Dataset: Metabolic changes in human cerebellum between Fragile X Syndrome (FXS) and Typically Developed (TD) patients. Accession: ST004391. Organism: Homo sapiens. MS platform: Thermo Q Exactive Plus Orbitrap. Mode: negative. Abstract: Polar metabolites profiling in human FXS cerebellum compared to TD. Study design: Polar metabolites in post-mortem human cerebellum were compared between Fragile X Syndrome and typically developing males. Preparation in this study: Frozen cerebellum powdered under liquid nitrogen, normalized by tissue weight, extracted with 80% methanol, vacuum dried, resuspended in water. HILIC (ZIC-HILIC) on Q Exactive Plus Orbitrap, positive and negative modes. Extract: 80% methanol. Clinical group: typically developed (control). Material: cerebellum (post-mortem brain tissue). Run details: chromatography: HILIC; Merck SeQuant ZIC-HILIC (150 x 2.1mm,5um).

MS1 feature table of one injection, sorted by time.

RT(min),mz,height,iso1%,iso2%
1.95,277.217,2.7e4,-,-
1.97,313.079,1.7e5,20,17
1.97,297.244,1.0e5,20,-
1.97,319.228,9.6e4,25,-
1.97,483.274,7.2e4,36,-
1.97,295.228,6.4e4,-,-
1.97,190.073,6.0e4,-,-
1.97,609.215,5.9e4,41,-
1.97,309.153,5.9e4,-,-
1.97,93.008,5.9e4,-,-
1.97,373.045,5.0e4,-,-
1.97,531.273,4.3e4,-,-
1.97,342.265,3.9e4,-,-
1.97,561.380,3.8e4,-,-
1.97,630.388,3.6e4,37,-
1.97,269.131,3.6e4,-,-
1.97,191.093,3.3e4,-,-
1.97,249.078,2.7e4,-,-
1.97,252.074,1.3e5,-,-
1.97,299.259,5.9e4,25,-
1.99,213.186,2.3e5,-,-
1.99,359.223,8.3e4,28,-
1.99,135.894,7.6e4,-,-
1.99,437.240,7.3e4,32,-
1.99,284.223,6.4e4,25,-
1.99,241.072,5.8e4,-,-
1.99,273.207,4.4e4,-,-
1.99,294.651,4.0e4,-,-
1.99,148.061,3.3e4,-,-
1.99,128.034,3.2e4,-,-
1.99,251.202,2.7e4,-,-
2.00,248.080,2.0e5,25,-
2.00,269.213,1.1e5,-,-
2.00,225.186,8.3e4,-,-
2.00,241.181,7.5e4,-,-
2.00,311.223,6.2e4,-,-
2.00,240.059,6.1e4,-,-
2.00,230.104,3.3e4,-,-
2.00,608.321,2.9e4,-,-
2.00,255.100,2.7e4,-,-
